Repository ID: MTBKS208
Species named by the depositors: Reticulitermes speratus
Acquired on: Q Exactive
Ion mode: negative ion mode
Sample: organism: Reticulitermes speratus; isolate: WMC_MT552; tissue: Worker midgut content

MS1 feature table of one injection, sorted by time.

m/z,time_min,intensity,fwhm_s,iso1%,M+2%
265.8509,3.06,1.5e4,27,-,-
304.9388,3.06,1.4e4,37,-,-
431.8789,3.09,2.3e4,148,-,-
447.8267,3.09,2.0e4,13,-,-
384.8590,3.09,1.9e4,38,-,-
422.0449,3.09,1.6e4,38,-,-
243.1602,3.09,1.5e4,14,-,-
469.1374,3.09,1.4e4,16,-,-
417.8545,3.11,3.1e4,55,-,-
348.9279,3.11,2.1e4,35,-,-
244.9853,3.11,1.6e4,30,-,-
323.9103,3.14,2.2e4,116,-,-
459.8046,3.14,2.2e4,9,-,-
291.9109,3.14,2.1e4,47,-,-
389.8924,3.14,1.8e4,39,-,-
337.9524,3.14,1.7e4,37,-,-
434.8940,3.14,1.4e4,17,-,-
225.9597,3.14,1.4e4,24,-,-
469.8648,3.16,4.1e4,67,-,-
359.8980,3.16,3.3e4,55,-,-
463.8517,3.16,1.8e4,13,-,-
334.9496,3.16,1.6e4,36,-,-
589.8317,3.16,1.5e4,15,-,-
242.1506,3.16,1.4e4,8,-,-
326.8297,3.20,2.4e4,14,-,-
488.8780,3.20,1.9e4,40,-,-
429.8768,3.20,1.7e4,19,-,-
454.9266,3.20,1.6e4,17,-,-
490.8079,3.20,1.5e4,17,-,-
440.8405,3.20,1.4e4,8,-,-
226.9612,3.24,2.1e4,159,-,-
273.1570,3.24,1.9e4,46,-,-
475.8086,3.24,1.7e4,16,-,-
591.7609,3.24,1.7e4,17,-,-
359.9735,3.24,1.6e4,52,-,-
244.1374,3.24,1.6e4,9,-,-
286.9698,3.24,1.6e4,19,-,-
377.9084,3.24,1.5e4,8,-,-
393.8929,3.27,2.5e4,110,-,-
264.9350,3.27,1.8e4,49,-,-
457.8358,3.27,1.6e4,35,-,-
457.1190,3.31,2.6e4,156,-,-
276.9952,3.31,2.5e4,112,-,-
296.9476,3.31,2.1e4,55,-,-
307.8902,3.31,1.9e4,18,-,-
441.8352,3.31,1.8e4,33,-,-
505.8309,3.31,1.5e4,14,-,-
350.8675,3.31,1.5e4,24,-,-
259.1412,3.31,1.4e4,13,-,-
299.8820,3.31,1.4e4,60,-,-
575.7861,3.35,2.1e4,47,-,-
290.0099,3.35,2.0e4,45,-,-
262.0150,3.35,1.8e4,67,-,-
252.9164,3.35,1.4e4,35,-,-
284.9502,3.40,2.0e4,88,-,-
396.9091,3.40,2.0e4,12,-,-
313.8714,3.40,1.4e4,43,-,-
606.0734,3.42,3.8e4,107,-,-
533.8060,3.42,2.6e4,10,-,-
491.8236,3.42,2.5e4,28,-,-
537.8183,3.42,2.2e4,42,-,-
473.8391,3.42,2.1e4,58,-,-
348.9550,3.42,2.0e4,31,-,-
478.8482,3.42,1.5e4,28,-,-
317.8799,3.45,2.3e4,51,-,-
236.9290,3.49,2.8e4,15,-,-
519.8301,3.49,1.7e4,33,-,-
248.9094,3.49,1.4e4,39,-,-
381.1496,3.52,4.1e4,8,-,-
508.8742,3.52,2.2e4,20,-,-
239.1286,3.52,1.7e4,21,-,-
380.9264,3.52,1.5e4,29,-,-
274.9604,3.52,1.4e4,62,-,-
402.9261,3.54,2.8e4,55,-,-
414.9116,3.54,2.6e4,41,-,-
459.1270,3.54,2.5e4,8,-,-
348.8905,3.54,2.0e4,101,-,-
353.8639,3.54,2.0e4,16,-,-
302.9425,3.54,1.7e4,21,-,-
342.1175,3.54,1.6e4,12,-,-
522.7750,3.54,1.5e4,10,-,-
389.8736,3.54,1.5e4,10,-,-
344.8770,3.54,1.4e4,25,-,-
255.9562,3.54,1.4e4,43,-,-
391.8730,3.54,1.4e4,12,-,-
536.8036,3.58,2.8e4,182,-,-
492.8043,3.58,2.4e4,58,-,-
457.7829,3.58,2.3e4,22,-,-
241.8920,3.58,1.9e4,29,-,-
469.1376,3.58,1.6e4,28,-,-
263.8663,3.58,1.5e4,17,-,-
236.9292,3.62,2.5e4,29,-,-
353.8543,3.62,1.4e4,21,-,-
317.9652,3.65,2.1e4,43,-,-
344.8520,3.65,1.9e4,47,-,-
467.8186,3.65,1.7e4,37,-,-
473.8077,3.65,1.5e4,10,-,-
237.9301,3.69,1.7e4,32,-,-
540.8207,3.71,3.6e4,38,-,-
463.8159,3.71,2.4e4,45,-,-
518.8313,3.71,2.1e4,51,-,-
441.8351,3.71,1.8e4,38,-,-
277.1445,3.71,1.7e4,70,-,-
389.9079,3.71,1.5e4,21,-,-
529.8008,3.74,2.1e4,22,-,-
230.9859,3.74,1.7e4,105,-,-
254.9395,3.74,1.6e4,46,-,-
396.8375,3.78,3.1e4,24,-,-
306.9449,3.78,2.1e4,116,-,-
660.7074,3.78,1.8e4,13,-,-
241.9462,3.78,1.6e4,30,-,-
321.9205,3.78,1.5e4,18,-,-
298.9643,3.78,1.4e4,50,-,-
396.8905,3.81,3.3e4,73,-,-
380.8653,3.81,3.0e4,128,-,-
494.7889,3.81,2.8e4,59,-,-
398.8378,3.81,2.8e4,50,-,-
511.8173,3.81,2.8e4,52,-,-
308.8640,3.81,2.5e4,24,-,-
589.7620,3.81,2.4e4,28,-,-
465.8197,3.81,2.4e4,23,-,-
533.8061,3.81,2.2e4,15,-,-
359.9958,3.81,2.1e4,13,-,-
440.8406,3.81,2.0e4,25,-,-
556.7934,3.81,1.9e4,24,-,-
456.7872,3.81,1.9e4,15,-,-
488.8778,3.81,1.9e4,8,-,-
295.9148,3.81,1.8e4,29,-,-
384.8606,3.81,1.8e4,44,-,-
391.8176,3.81,1.8e4,15,-,-
307.8903,3.81,1.7e4,24,-,-
492.8543,3.81,1.6e4,29,-,-
412.8816,3.81,1.6e4,62,-,-
341.0314,3.81,1.4e4,22,-,-
379.8770,3.84,3.4e4,14,-,-
382.8849,3.84,2.7e4,149,-,-
256.9369,3.84,1.6e4,52,-,-
591.7599,3.88,2.0e4,26,-,-
476.8301,3.88,1.9e4,45,-,-
480.9892,3.88,1.7e4,66,-,-
489.8271,3.91,2.6e4,63,-,-
535.8044,3.91,2.2e4,18,-,-
602.7913,3.91,1.7e4,22,-,-
321.8722,3.91,1.5e4,20,-,-
377.8436,3.94,3.6e4,64,-,-
517.8315,3.94,3.2e4,22,-,-
444.8879,3.94,2.1e4,94,-,-
387.8327,3.94,1.8e4,24,-,-
386.8818,3.97,2.4e4,87,-,-
421.8415,3.97,2.4e4,69,-,-
342.8246,3.97,2.0e4,61,-,-
257.9131,3.97,1.8e4,46,-,-
447.8650,3.99,1.8e4,20,-,-
379.8391,3.99,1.7e4,60,-,-
534.7811,3.99,1.6e4,18,-,-
444.9101,3.99,1.4e4,16,-,-
277.8767,4.02,2.0e4,24,-,-
457.7834,4.02,2.0e4,30,-,-
451.8427,4.02,1.9e4,26,-,-
302.9423,4.02,1.6e4,11,-,-
324.9234,4.02,1.5e4,21,-,-
486.7873,4.06,3.5e4,35,-,-
296.9131,4.06,2.4e4,117,-,-
509.7963,4.06,2.1e4,53,-,-
396.9089,4.06,1.9e4,21,-,-
575.7856,4.06,1.9e4,20,-,-
248.8871,4.06,1.7e4,61,-,-
524.7734,4.06,1.5e4,38,-,-
396.8717,4.06,1.4e4,15,-,-
406.8464,4.09,3.9e4,79,-,-
524.8477,4.09,3.0e4,73,-,-
358.9208,4.09,2.1e4,64,-,-
452.7890,4.09,1.9e4,60,-,-
353.8547,4.09,1.8e4,16,-,-
411.8385,4.09,1.8e4,20,-,-
391.8714,4.09,1.6e4,49,-,-
298.9140,4.11,2.1e4,71,-,-
521.2132,4.11,2.0e4,15,-,-
327.8871,4.11,1.7e4,46,-,-
533.8052,4.11,1.5e4,17,-,-
488.8770,4.11,1.4e4,15,-,-
471.8327,4.14,3.6e4,24,-,-
342.8543,4.14,3.1e4,63,-,-
306.9088,4.14,1.4e4,22,-,-
337.9523,4.14,1.4e4,52,-,-
359.8980,4.18,2.3e4,52,-,-
465.8196,4.18,1.7e4,19,-,-
412.8524,4.18,1.7e4,33,-,-
521.8106,4.18,1.6e4,30,-,-
556.7923,4.21,1.7e4,15,-,-
321.9207,4.25,1.5e4,63,-,-
400.8348,4.25,1.4e4,24,-,-
591.7604,4.25,1.4e4,20,-,-
268.9723,4.28,2.4e4,44,-,-
426.8669,4.28,1.9e4,13,-,-
260.9832,4.28,1.7e4,108,-,-
371.8500,4.28,1.4e4,24,-,-
402.9263,4.30,1.8e4,42,-,-
529.8015,4.30,1.6e4,13,-,-
252.9164,4.30,1.6e4,46,-,-
